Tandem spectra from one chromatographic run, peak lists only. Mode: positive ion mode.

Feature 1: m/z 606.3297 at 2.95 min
110.0729 <0.21>
115.9616 <0.06>
120.0809 <0.07>
121.0837 <0.07>
128.1056 <0.07>
130.0673 <0.09>
142.9446 <0.07>
151.9859 <0.07>
159.0917 <0.13>
160.0953 <0.09>
167.1528 <0.06>
175.1234 <0.07>
212.0928 <0.09>
217.0239 <0.07>
225.1717 <0.07>
226.0858 <0.06>
253.1565 <0.06>
254.1700 <0.07>
265.0021 <0.06>
267.1109 <0.07>
287.0279 <0.06>
293.1263 <0.09>
293.1623 <0.12>
302.0550 <0.09>
308.1109 <0.06>
316.1256 <0.06>
359.1009 <0.10>
364.6942 <0.07>
382.7045 <0.08>
396.7094 <0.15>
475.7353 <0.11>
504.9704 <0.07>
583.8802 <0.07>
586.5404 <0.07>
598.8266 <0.08>
606.3300 <1.00>

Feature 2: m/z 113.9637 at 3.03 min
100.9442 <0.33>
113.9658 <1.00>

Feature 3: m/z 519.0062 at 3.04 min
112.0224 <0.14>
159.0928 <0.34>
162.0561 <0.13>
164.9277 <0.10>
184.0063 <0.12>
184.0749 <0.13>
198.8843 <0.15>
202.1024 <0.13>
207.1187 <0.13>
217.0001 <0.15>
296.9902 <0.13>
305.2277 <0.15>
326.9872 <0.13>
328.9359 <0.29>
337.1183 <0.12>
342.9148 <0.12>
386.9813 <0.20>
415.0668 <0.12>
420.9109 <0.13>
426.8826 <0.12>
429.1119 <0.12>
449.1843 <0.16>
453.9475 <0.12>
480.4792 <0.14>
480.9964 <0.19>
489.6724 <0.16>
498.5011 <0.49>
499.0008 <0.12>
504.7109 <0.12>
507.4594 <0.18>
507.4991 <1.00>
508.0123 <0.15>
509.0070 <0.25>
509.2940 <0.14>
510.8205 <0.12>
516.5078 <0.16>

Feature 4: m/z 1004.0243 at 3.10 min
134.0876 <0.09>
201.1133 <0.07>
215.0613 <0.11>
225.0707 <0.09>
300.8327 <0.08>
308.1920 <0.10>
313.9194 <0.08>
325.2009 <0.08>
363.9904 <0.11>
366.8333 <0.08>
402.9366 <0.08>
422.9604 <0.08>
429.0584 <0.08>
442.8106 <0.07>
471.9640 <0.07>
479.0629 <0.11>
498.4937 <0.09>
532.9312 <0.10>
541.0098 <0.07>
570.0105 <0.13>
590.8895 <0.08>
597.9291 <0.09>
667.8974 <0.08>
682.9221 <0.10>
703.8690 <0.10>
728.4051 <0.13>
753.0127 <0.12>
762.8849 <0.10>
770.3211 <0.09>
772.9879 <0.09>
788.4857 <0.08>
816.8192 <0.11>
829.0150 <0.08>
923.0252 <0.08>
943.9943 <1.00>
945.0028 <0.20>

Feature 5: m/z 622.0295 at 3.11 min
125.9924 <0.02>
225.9311 <0.03>
227.9258 <0.06>
229.9267 <0.03>
232.9259 <0.04>
243.9393 <0.02>
245.9376 <0.03>
249.8990 <0.02>
250.9116 <0.02>
254.9421 <0.01>
267.9401 <0.04>
269.9384 <0.07>
285.0581 <0.01>
287.9472 <0.02>
289.9431 <0.03>
290.9324 <0.01>
291.9412 <0.01>
331.9629 <0.01>
344.1266 <0.02>
351.9609 <0.03>
373.9672 <0.01>
411.9801 <0.02>
413.8336 <0.01>
413.9737 <0.02>
416.9536 <0.01>
475.9906 <0.03>
476.3108 <0.01>
477.9928 <0.04>
478.1030 <0.02>
540.0035 <0.10>
557.9796 <0.02>
558.0206 <0.04>
576.5765 <0.01>
600.0418 <0.01>
602.8467 <0.01>
622.0285 <1.00>

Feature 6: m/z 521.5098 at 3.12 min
120.0818 <0.15>
136.0398 <0.12>
143.8763 <0.14>
157.0671 <0.18>
175.9841 <0.13>
208.1122 <0.14>
229.9273 <0.15>
235.9509 <0.13>
237.1075 <0.19>
263.0191 <0.16>
279.8273 <0.13>
286.2076 <0.14>
296.2263 <0.16>
299.9288 <0.14>
315.0031 <0.14>
316.9482 <0.14>
318.8949 <0.15>
321.9180 <0.15>
333.1682 <0.14>
361.8831 <0.12>
362.9229 <0.18>
386.4733 <0.14>
391.0947 <0.22>
404.4852 <0.19>
438.8763 <0.15>
442.9828 <0.22>
451.4922 <0.18>
453.9490 <0.18>
480.4730 <0.20>
480.9854 <0.14>
488.4867 <0.19>
498.5094 <0.64>
507.5000 <1.00>
507.9988 <0.40>
508.5028 <0.15>
519.1369 <0.14>

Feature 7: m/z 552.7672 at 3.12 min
115.9619 <0.38>
117.9573 <0.19>
129.1485 <0.17>
150.9659 <0.17>
159.0799 <0.18>
160.9906 <0.18>
207.1215 <0.17>
209.1145 <0.16>
227.0692 <0.21>
228.9135 <0.20>
285.0107 <0.17>
299.1015 <0.20>
337.0234 <0.17>
348.9482 <0.20>
352.7303 <0.16>
369.1974 <0.18>
375.8675 <0.17>
383.0808 <0.17>
385.8315 <0.19>
397.8834 <0.17>
438.4832 <0.17>
443.0352 <0.17>
477.2343 <0.18>
480.4862 <0.17>
498.4986 <0.53>
498.9980 <0.44>
507.4919 <0.45>
511.1307 <0.31>
518.5112 <0.31>
518.9988 <0.20>
526.9990 <1.00>
527.4982 <0.42>
527.9951 <0.16>
528.9899 <0.16>
540.5311 <0.17>
543.9697 <0.26>

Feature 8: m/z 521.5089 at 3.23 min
140.1099 <0.19>
185.9609 <0.15>
217.0582 <0.17>
223.1348 <0.13>
245.9381 <0.17>
248.9075 <0.17>
264.1667 <0.20>
271.0859 <0.12>
278.9526 <0.15>
285.0237 <0.14>
289.1149 <0.16>
290.0957 <0.13>
297.1803 <0.15>
301.1172 <0.12>
319.9286 <0.12>
354.9487 <0.12>
359.2489 <0.12>
376.7579 <0.16>
382.8352 <0.12>
411.8298 <0.16>
412.0424 <0.14>
415.0537 <0.15>
439.2367 <0.12>
442.9965 <0.13>
455.9007 <0.12>
456.0051 <0.12>
480.4753 <0.12>
480.9958 <0.14>
490.6844 <0.12>
498.4548 <0.16>
498.4934 <0.68>
498.9909 <0.24>
507.4988 <1.00>
516.5089 <0.18>
519.1169 <0.15>
519.2106 <0.14>

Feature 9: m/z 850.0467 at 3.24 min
212.9286 <0.03>
225.9241 <0.04>
228.9121 <0.04>
245.9357 <0.04>
320.9189 <0.04>
427.9544 <0.04>
668.9694 <0.03>
675.9764 <0.04>
808.0023 <1.00>
809.0032 <0.13>
809.9941 <0.05>
850.0490 <0.28>

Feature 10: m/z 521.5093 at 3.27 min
99.0796 <0.13>
123.1186 <0.28>
124.9855 <0.15>
130.9985 <0.15>
150.9582 <0.13>
161.0220 <0.10>
167.0382 <0.16>
172.8794 <0.15>
177.9872 <0.13>
178.0531 <0.22>
182.9686 <0.11>
186.0486 <0.22>
203.0640 <0.16>
206.9296 <0.15>
208.9254 <0.10>
210.8878 <0.12>
239.0193 <0.19>
270.9426 <0.14>
301.1767 <0.11>
311.1662 <0.14>
331.2059 <0.14>
343.1254 <0.14>
367.0807 <0.11>
394.8664 <0.11>
395.4863 <0.15>
405.1721 <0.10>
443.1328 <0.12>
451.4792 <0.17>
464.8507 <0.20>
498.4963 <0.67>
499.9780 <0.17>
505.9271 <0.13>
507.4951 <1.00>
508.0039 <0.29>
508.4909 <0.27>
519.5142 <0.16>

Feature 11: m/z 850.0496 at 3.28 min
175.9873 <0.05>
227.9260 <0.04>
228.9097 <0.04>
234.9580 <0.04>
245.9413 <0.05>
246.9197 <0.05>
254.9717 <0.04>
276.0884 <0.03>
299.9340 <0.05>
319.9346 <0.03>
451.9571 <0.05>
675.9858 <0.04>
756.2695 <0.03>
758.0721 <0.03>
807.8361 <0.04>
808.0016 <1.00>
809.0031 <0.21>
850.0497 <0.22>

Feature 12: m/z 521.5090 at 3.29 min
150.9677 <0.09>
167.0285 <0.06>
170.8982 <0.06>
180.0419 <0.06>
219.1168 <0.07>
229.1526 <0.08>
234.9567 <0.07>
239.1616 <0.06>
249.0813 <0.06>
272.9825 <0.05>
274.9907 <0.07>
275.0765 <0.06>
276.0791 <0.07>
291.1302 <0.07>
293.0100 <0.07>
315.0770 <0.06>
324.9094 <0.06>
331.1154 <0.08>
351.0926 <0.10>
359.9537 <0.07>
389.1050 <0.05>
395.9483 <0.08>
440.0624 <0.08>
451.9434 <0.07>
454.3164 <0.08>
484.1956 <0.08>
489.4763 <0.07>
491.1672 <0.07>
498.4907 <0.26>
498.7067 <0.07>
499.0031 <0.26>
500.2311 <0.05>
507.4973 <1.00>
507.9976 <0.09>
509.9956 <0.09>
519.2195 <0.06>

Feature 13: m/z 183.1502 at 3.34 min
84.9570 <0.06>
97.9668 <0.15>
99.0024 <0.08>
102.9440 <0.09>
113.9662 <0.19>
120.0406 <0.06>
125.9620 <0.11>
131.9767 <0.06>
134.1030 <0.07>
136.9520 <0.05>
139.9712 <0.07>
140.9533 <0.10>
142.9661 <0.12>
156.1046 <0.05>
156.1387 <1.00>
157.1443 <0.07>
159.9441 <0.10>
159.9684 <0.27>
160.9784 <0.08>
164.1509 <0.07>
166.9633 <0.09>
177.9834 <0.08>
183.1529 <0.54>

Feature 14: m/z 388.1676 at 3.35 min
79.0557 <0.03>
81.0757 <0.03>
149.0158 <0.03>
152.0487 <0.03>
179.0391 <0.03>
183.0565 <0.03>
186.9502 <0.03>
199.1366 <0.03>
215.0243 <0.06>
223.0395 <0.04>
231.0591 <0.04>
231.0926 <0.03>
243.0558 <0.07>
243.1809 <0.03>
244.8921 <0.03>
245.0429 <0.03>
245.0593 <0.03>
252.9238 <0.03>
253.2541 <0.03>
260.0446 <0.03>
272.0631 <0.04>
285.1762 <0.04>
304.9742 <0.03>
312.1555 <0.03>
327.1447 <0.03>
331.6880 <0.03>
356.1390 <0.35>
357.1456 <0.10>
358.1516 <0.03>
359.9588 <0.03>
364.9068 <0.03>
374.1512 <0.27>
375.1554 <0.09>
376.1657 <0.04>
386.1287 <0.03>
388.1692 <1.00>

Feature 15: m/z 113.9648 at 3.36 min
79.9952 <0.09>
90.9481 <0.16>
96.0513 <0.10>
100.9438 <0.05>
113.9642 <1.00>

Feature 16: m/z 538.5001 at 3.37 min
80.9501 <0.09>
142.9383 <0.09>
178.8908 <0.07>
210.9732 <0.08>
213.9239 <0.07>
220.9424 <0.08>
225.0188 <0.11>
251.0220 <0.07>
258.0981 <0.08>
270.2309 <0.09>
320.9099 <0.08>
335.0578 <0.09>
345.2123 <0.09>
349.9041 <0.09>
358.0778 <0.12>
365.0923 <0.12>
369.0459 <0.12>
377.0983 <0.16>
399.9330 <0.08>
400.1893 <0.09>
444.4349 <0.08>
451.4930 <0.18>
465.0236 <0.08>
466.0157 <0.09>
477.0717 <0.11>
480.9489 <0.11>
486.6755 <0.08>
498.4914 <0.38>
507.5005 <1.00>
507.7161 <0.14>
508.0013 <0.12>
508.4975 <0.10>
517.1979 <0.09>
518.5186 <0.12>
518.9839 <0.14>
535.9908 <0.09>

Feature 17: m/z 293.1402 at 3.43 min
107.0718 <0.07>
143.0933 <0.07>
163.0748 <0.08>
175.0821 <0.08>
183.0912 <0.09>
184.0970 <0.10>
188.0803 <0.11>
193.1404 <0.07>
196.1053 <0.08>
197.0730 <0.13>
197.1018 <0.08>
210.0946 <0.08>
212.0934 <0.07>
213.1017 <0.12>
223.1071 <0.10>
224.1068 <0.10>
225.1039 <0.25>
226.0841 <0.09>
227.1183 <0.44>
238.0964 <0.07>
240.1265 <0.17>
246.1017 <0.13>
248.1281 <0.07>
255.1166 <0.09>
267.1190 <0.15>
269.1267 <0.07>
271.1182 <0.09>
271.1446 <0.10>
272.1408 <0.07>
279.1096 <0.10>
279.1426 <0.24>
284.1401 <0.10>
285.1279 <0.25>
286.1305 <0.42>
287.1371 <0.20>
293.1436 <1.00>

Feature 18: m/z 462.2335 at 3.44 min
91.0540 <0.18>
109.1007 <0.13>
110.1017 <0.13>
131.0015 <0.12>
131.0538 <0.12>
149.0950 <0.13>
159.9876 <0.12>
183.1155 <0.15>
185.1302 <0.14>
194.0512 <0.16>
214.8795 <0.14>
240.0736 <0.15>
240.2335 <0.14>
243.0144 <0.19>
249.8353 <0.15>
276.0058 <0.21>
282.8357 <0.15>
286.0143 <0.16>
287.0489 <0.16>
287.1751 <0.18>
299.0815 <0.14>
338.0861 <0.18>
338.2009 <0.14>
339.0788 <0.14>
341.2135 <1.00>
342.2104 <0.16>
343.2065 <0.12>
343.3362 <0.16>
372.1149 <0.23>
389.1193 <0.18>
391.1248 <0.15>
398.0449 <0.19>
399.2086 <0.15>
406.9800 <0.16>
419.2104 <0.22>
438.1070 <0.17>

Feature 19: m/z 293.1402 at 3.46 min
99.0429 <0.16>
121.0991 <0.14>
164.1133 <0.10>
166.0619 <0.10>
170.0621 <0.12>
177.0901 <0.16>
181.0939 <0.10>
186.0975 <0.17>
187.1095 <0.11>
191.8819 <0.13>
195.0912 <0.11>
199.1362 <0.20>
203.1061 <0.13>
205.1082 <0.13>
211.0717 <0.10>
219.1050 <0.17>
220.8334 <0.13>
224.1001 <0.21>
225.1076 <0.29>
225.8258 <0.16>
226.1058 <0.15>
227.1191 <0.51>
230.2136 <0.13>
236.1109 <0.10>
239.1193 <0.19>
240.0488 <0.12>
254.9801 <0.13>
257.1266 <0.10>
267.1161 <0.12>
279.1448 <0.15>
285.1337 <0.13>
286.1393 <0.16>
287.1393 <0.11>
291.1093 <0.11>
291.2701 <0.10>
293.1413 <1.00>

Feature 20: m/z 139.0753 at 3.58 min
96.9935 <0.10>
97.0278 <0.09>
115.0503 <0.06>
121.0333 <0.10>
139.0789 <1.00>

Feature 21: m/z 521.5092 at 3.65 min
95.0116 <0.22>
157.0229 <0.16>
173.1347 <0.11>
174.8836 <0.11>
203.0675 <0.13>
218.9483 <0.11>
225.0926 <0.12>
231.1578 <0.15>
247.9356 <0.12>
290.1345 <0.19>
290.9725 <0.16>
299.1778 <0.11>
300.2084 <0.18>
300.8778 <0.12>
320.9181 <0.15>
329.2103 <0.19>
333.0196 <0.15>
339.7628 <0.13>
339.9779 <0.18>
347.2244 <0.26>
348.9980 <0.11>
365.2305 <0.21>
393.1187 <0.11>
401.1787 <0.17>
413.3935 <0.14>
413.8974 <0.12>
416.9771 <0.12>
427.0114 <0.13>
451.4964 <0.14>
489.4963 <0.14>
498.4872 <0.35>
498.7034 <0.17>
498.9978 <0.28>
500.0101 <0.26>
500.4682 <0.13>
507.5017 <1.00>

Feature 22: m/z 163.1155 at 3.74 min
75.0246 <0.09>
122.0239 <0.08>
122.0619 <0.11>
127.0982 <0.08>
129.0634 <0.12>
134.9940 <0.07>
136.0885 <0.07>
145.1008 <0.07>
146.1046 <0.12>
163.1139 <1.00>

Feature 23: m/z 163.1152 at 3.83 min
75.0218 <0.09>
78.9953 <0.07>
97.0088 <0.13>
98.0144 <0.19>
102.9520 <0.14>
117.0452 <0.08>
121.0627 <0.05>
122.0208 <0.08>
124.0903 <0.12>
127.0496 <0.10>
138.9881 <0.09>
140.0546 <0.13>
140.9841 <0.10>
149.0652 <0.18>
163.1187 <1.00>

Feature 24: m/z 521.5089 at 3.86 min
95.0034 <0.15>
95.0869 <0.18>
166.9536 <0.15>
184.9443 <0.16>
193.0862 <0.13>
214.9493 <0.16>
229.9183 <0.14>
238.2169 <0.20>
253.1351 <0.15>
260.8138 <0.13>
261.0519 <0.15>
264.0763 <0.13>
299.0385 <0.15>
324.0757 <0.21>
325.1177 <0.15>
331.2163 <0.19>
336.9144 <0.16>
339.9816 <0.21>
367.1079 <0.16>
395.4819 <0.18>
395.9078 <0.18>
422.9647 <0.15>
432.7339 <0.15>
432.8797 <0.15>
457.8904 <0.17>
461.1691 <0.15>
477.2056 <0.17>
480.4802 <0.18>
498.4881 <0.39>
505.9862 <0.14>
507.5016 <1.00>
508.0004 <0.27>
510.5083 <0.17>
514.0318 <0.23>
516.4943 <0.19>
519.0013 <0.17>

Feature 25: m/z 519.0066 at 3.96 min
81.0260 <0.20>
145.0998 <0.16>
147.0000 <0.13>
179.1024 <0.15>
228.9110 <0.18>
231.9106 <0.17>
302.0616 <0.14>
310.1992 <0.15>
316.8351 <0.18>
327.0537 <0.12>
361.0215 <0.13>
400.1172 <0.18>
405.0656 <0.15>
414.2695 <0.15>
415.8784 <0.19>
416.2323 <0.13>
442.4800 <0.24>
447.2506 <0.17>
456.9911 <0.14>
458.9099 <0.13>
476.0880 <0.18>
478.2233 <0.17>
481.4456 <0.18>
489.0669 <0.15>
498.1538 <0.20>
498.4934 <0.66>
498.6864 <0.18>
498.9381 <0.15>
501.8423 <0.16>
507.5019 <1.00>
508.0070 <0.30>
512.9741 <0.20>
514.8204 <0.16>
516.2833 <0.24>
516.5184 <0.17>
516.9962 <0.12>

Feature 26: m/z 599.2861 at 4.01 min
159.0668 <0.19>
162.0887 <0.19>
175.0330 <0.17>
182.0805 <0.22>
183.1740 <0.16>
189.1078 <0.19>
194.0961 <0.19>
212.0956 <0.20>
213.1014 <0.30>
257.1195 <0.16>
258.1257 <0.17>
282.1115 <0.23>
283.1095 <0.19>
285.9079 <0.24>
297.1318 <0.33>
299.1405 <0.70>
300.0847 <0.20>
300.1551 <0.21>
308.9933 <0.19>
313.1496 <0.31>
324.9854 <0.18>
339.1339 <0.20>
362.1394 <0.16>
374.1651 <0.20>
380.1650 <0.20>
429.2877 <0.20>
433.5048 <0.17>
449.1398 <0.18>
491.9760 <0.23>
495.2240 <0.17>
498.5765 <0.17>
500.1722 <0.16>
523.2467 <0.23>
527.2324 <0.18>
586.1406 <0.24>
599.2826 <1.00>

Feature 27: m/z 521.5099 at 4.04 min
137.0604 <0.18>
153.0278 <0.11>
172.9493 <0.13>
185.0578 <0.12>
236.9762 <0.13>
237.1221 <0.18>
238.9505 <0.12>
244.9255 <0.13>
250.9055 <0.13>
252.1862 <0.12>
253.2005 <0.16>
254.9799 <0.23>
265.1972 <0.15>
275.1614 <0.14>
281.0447 <0.11>
299.0838 <0.14>
301.0581 <0.16>
317.9488 <0.13>
331.2208 <0.16>
361.0197 <0.14>
375.0108 <0.17>
384.1396 <0.14>
385.3192 <0.16>
400.2994 <0.18>
429.8730 <0.14>
441.0551 <0.16>
470.4427 <0.17>
478.1015 <0.15>
498.4949 <1.00>
498.9915 <0.28>
507.5013 <0.55>
507.9986 <0.13>
509.5092 <0.22>
516.4984 <0.13>
519.0073 <0.19>
519.5212 <0.16>

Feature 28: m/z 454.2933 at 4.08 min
126.0998 <0.06>
172.9940 <0.08>
180.9818 <0.06>
187.9799 <0.07>
197.0714 <0.09>
200.1299 <0.08>
203.0537 <0.11>
203.9004 <0.11>
209.0763 <0.08>
210.9212 <0.07>
220.9559 <0.07>
223.1129 <0.05>
241.1223 <0.10>
246.0652 <0.06>
248.1516 <0.08>
255.1244 <0.09>
258.0617 <0.08>
276.0100 <0.05>
281.9984 <0.10>
293.0674 <0.09>
295.0287 <0.05>
310.2208 <0.06>
317.0716 <0.06>
321.2534 <0.09>
335.0498 <0.04>
341.0533 <0.04>
341.2351 <0.06>
346.9900 <0.07>
373.9774 <0.09>
396.9919 <0.05>
414.3037 <0.10>
415.3068 <0.06>
419.7188 <0.07>
435.1880 <0.12>
451.2685 <0.07>
454.2995 <1.00>

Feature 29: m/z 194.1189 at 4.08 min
80.9923 <0.08>
117.0365 <0.10>
123.0383 <0.17>
133.0547 <0.15>
135.0449 <0.14>
147.0303 <0.09>
151.0894 <0.09>
153.0165 <0.08>
168.0501 <0.10>
170.9715 <0.06>
171.0021 <0.11>
179.9892 <0.13>
190.8651 <0.06>
194.1158 <1.00>

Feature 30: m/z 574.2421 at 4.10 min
132.9698 <0.11>
137.0922 <0.13>
142.9379 <1.00>
186.0896 <0.13>
204.0390 <0.12>
217.0121 <0.15>
235.0184 <0.11>
242.1084 <0.13>
255.1203 <0.12>
255.2153 <0.13>
265.1305 <0.15>
294.1112 <0.12>
296.1939 <0.11>
303.0782 <0.12>
320.9160 <0.12>
328.9847 <0.17>
356.9135 <0.15>
360.1225 <0.10>
361.1185 <0.11>
365.1378 <0.14>
369.1514 <0.10>
382.0545 <0.20>
409.9647 <0.13>
416.3083 <0.20>
423.9776 <0.13>
442.9781 <0.16>
443.1230 <0.13>
445.1720 <0.11>
454.2947 <0.59>
455.2972 <0.26>
476.2276 <0.15>
476.2684 <0.12>
479.0724 <0.11>
496.0236 <0.16>
572.3080 <0.17>
574.2497 <0.77>

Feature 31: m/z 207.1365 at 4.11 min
91.0548 <0.07>
95.0169 <0.06>
113.9608 <0.08>
126.8637 <0.07>
131.0035 <0.04>
136.9130 <0.03>
143.9999 <0.11>
148.1153 <0.08>
151.0733 <0.06>
152.0375 <0.04>
161.0422 <0.08>
163.1163 <0.09>
165.1144 <0.04>
167.0611 <0.09>
167.1185 <0.07>
170.9857 <0.05>
181.1190 <0.07>
182.1267 <0.11>
197.0120 <0.05>
207.1385 <1.00>

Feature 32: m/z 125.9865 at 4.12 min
84.9613 <1.00>
90.9482 <0.11>
102.9684 <0.08>
106.0191 <0.14>
109.0965 <0.07>
115.9649 <0.19>
124.0359 <0.15>

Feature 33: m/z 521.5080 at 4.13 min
120.9663 <0.14>
164.9176 <0.15>
172.0615 <0.28>
175.1113 <0.14>
206.8722 <0.15>
212.9165 <0.16>
215.1230 <0.14>
218.0869 <0.12>
248.8729 <0.11>
255.2441 <0.13>
275.8983 <0.14>
285.0274 <0.11>
295.1987 <0.14>
299.1447 <0.16>
313.8637 <0.19>
321.9472 <0.18>
324.1114 <0.10>
338.9828 <0.11>
351.1631 <0.13>
368.8787 <0.11>
406.9583 <0.12>
409.9934 <0.16>
416.0452 <0.12>
421.0137 <0.12>
423.0437 <0.13>
423.9142 <0.13>
446.0158 <0.13>
448.9938 <0.14>
449.0478 <0.12>
453.9471 <0.14>
480.7342 <0.15>
498.4882 <0.12>
507.5078 <1.00>
508.0012 <0.12>
516.5121 <0.28>
519.9446 <0.11>

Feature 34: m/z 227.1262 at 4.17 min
84.9593 <0.06>
97.0284 <0.10>
113.9628 <0.13>
117.9355 <0.07>
121.1021 <0.05>
123.0829 <0.06>
126.0296 <0.07>
131.0009 <0.08>
143.9964 <0.06>
144.9906 <0.08>
161.9680 <0.09>
162.0025 <0.07>
167.0092 <0.10>
167.1202 <0.11>
168.0584 <0.07>
168.0943 <0.07>
179.0816 <0.03>
181.1234 <0.07>
185.0977 <0.07>
186.9560 <0.05>
191.1098 <0.07>
194.0224 <0.11>
195.0739 <0.11>
199.0700 <0.04>
204.9681 <0.07>
209.0610 <0.05>
221.0351 <0.07>
227.1276 <1.00>

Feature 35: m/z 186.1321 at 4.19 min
82.9456 <0.16>
83.0875 <0.13>
84.9592 <0.44>
85.0642 <0.10>
99.0637 <0.09>
107.0861 <0.09>
109.1039 <0.27>
113.9673 <0.08>
118.9667 <0.13>
123.1165 <0.46>
124.1304 <0.12>
125.9870 <0.10>
126.9655 <0.09>
128.9500 <0.11>
137.0567 <0.09>
143.9969 <0.12>
144.9881 <0.16>
145.1049 <0.08>
145.9477 <0.12>
148.9526 <0.08>
163.0354 <0.08>
163.1183 <0.22>
163.9341 <0.36>
164.1152 <0.09>
165.1086 <0.15>
166.9782 <0.08>
167.0892 <0.12>
167.1425 <1.00>
168.1474 <0.13>
181.0430 <0.12>
181.1301 <0.09>
181.9491 <0.13>

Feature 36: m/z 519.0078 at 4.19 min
77.0985 <0.10>
80.9505 <0.17>
123.0804 <0.15>
155.0852 <0.16>
172.9861 <0.10>
185.0860 <0.11>
189.1046 <0.12>
191.0264 <0.10>
195.1026 <0.14>
196.1046 <0.11>
216.9992 <0.10>
226.9700 <0.10>
229.0704 <0.13>
242.0377 <0.12>
263.0238 <0.13>
282.9673 <0.11>
309.1616 <0.14>
326.9626 <0.13>
332.0717 <0.11>
335.9852 <0.11>
348.9825 <0.11>
353.9395 <0.12>
359.2375 <0.12>
395.4850 <0.21>
404.4850 <0.10>
417.2084 <0.15>
432.4784 <0.11>
454.9196 <0.10>
483.2878 <0.11>
483.4920 <0.13>
489.5007 <0.16>
490.6502 <0.16>
498.2931 <0.14>
498.4908 <0.34>
507.4990 <1.00>
517.3306 <0.10>

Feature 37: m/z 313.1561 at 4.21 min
82.0690 <0.14>
84.9588 <0.10>
99.0435 <0.13>
118.0749 <0.11>
121.0993 <0.11>
142.0162 <0.11>
145.0452 <0.11>
169.0414 <0.12>
169.0608 <0.13>
169.0867 <0.11>
181.0857 <0.14>
188.1007 <0.19>
198.0763 <0.10>
198.9830 <0.13>
205.9620 <0.13>
214.0739 <0.19>
226.0826 <0.10>
227.1207 <0.12>
229.0885 <0.14>
238.0782 <0.09>
253.0206 <0.17>
255.1072 <0.18>
258.3194 <0.17>
259.9544 <0.10>
268.1382 <0.10>
271.0518 <0.10>
277.2190 <0.13>
283.1100 <0.36>
286.1604 <0.18>
289.1376 <0.19>
295.9308 <0.10>
303.1802 <0.23>
311.0791 <0.11>
311.1483 <0.10>
311.1799 <0.11>
313.1551 <1.00>

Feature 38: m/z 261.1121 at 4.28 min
104.0011 <0.08>
131.9364 <0.06>
135.9499 <0.06>
152.9525 <0.07>
155.0696 <0.09>
158.9702 <0.05>
159.1020 <0.07>
168.9625 <0.06>
173.0115 <0.11>
176.9865 <0.07>
181.0148 <0.07>
194.9946 <0.10>
202.0887 <0.07>
212.9438 <0.04>
216.0001 <0.04>
239.1167 <0.09>
243.0254 <0.10>
243.2136 <0.08>
255.0132 <0.05>
261.1118 <1.00>

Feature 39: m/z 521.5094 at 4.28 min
111.0383 <0.10>
115.0387 <0.08>
141.0951 <0.12>
148.0000 <0.16>
149.9981 <0.08>
155.9869 <0.08>
171.9593 <0.11>
195.1159 <0.10>
210.0786 <0.07>
235.0210 <0.09>
247.9341 <0.08>
254.0842 <0.09>
287.0095 <0.10>
321.2229 <0.09>
330.9635 <0.10>
333.1673 <0.08>
337.8375 <0.08>
342.1102 <0.07>
368.0717 <0.10>
390.7646 <0.09>
391.1270 <0.07>
409.1894 <0.08>
484.0413 <0.13>
484.9980 <0.08>
486.2725 <0.25>
488.2885 <0.09>
498.4920 <0.76>
501.0118 <0.14>
501.2979 <0.09>
505.1640 <0.09>
507.5015 <1.00>
508.0021 <0.11>
509.4899 <0.08>
509.9984 <0.11>
510.1573 <0.10>
514.7096 <0.08>

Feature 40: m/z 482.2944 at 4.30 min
79.0557 <0.09>
137.0941 <0.11>
149.0573 <0.08>
151.0117 <0.10>
161.0670 <0.10>
173.0900 <0.08>
189.0477 <0.13>
204.9488 <0.14>
208.0702 <0.08>
212.1553 <0.12>
234.0783 <0.09>
243.0733 <0.08>
248.0932 <0.09>
267.1470 <0.08>
285.2287 <0.09>
286.8878 <0.08>
289.2231 <0.09>
299.1411 <0.13>
310.0711 <0.09>
339.1114 <0.10>
339.2647 <0.19>
340.2799 <0.09>
358.0966 <0.09>
412.1319 <0.09>
428.2797 <0.08>
431.9170 <0.10>
436.7319 <0.12>
438.0328 <0.09>
438.8917 <0.08>
444.1870 <0.16>
446.0351 <0.08>
464.1852 <0.08>
464.2839 <1.00>
465.2824 <0.26>
467.3030 <0.11>
480.1458 <0.08>

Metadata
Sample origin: Homo sapiens
Acquired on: maXis 4G
Preparation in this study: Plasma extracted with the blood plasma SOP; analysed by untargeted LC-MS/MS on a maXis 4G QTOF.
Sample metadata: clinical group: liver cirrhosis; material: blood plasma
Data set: Nobel twin study blood plasma
Keywords: blood, serum, twins, NAFLD, Cirrhosis
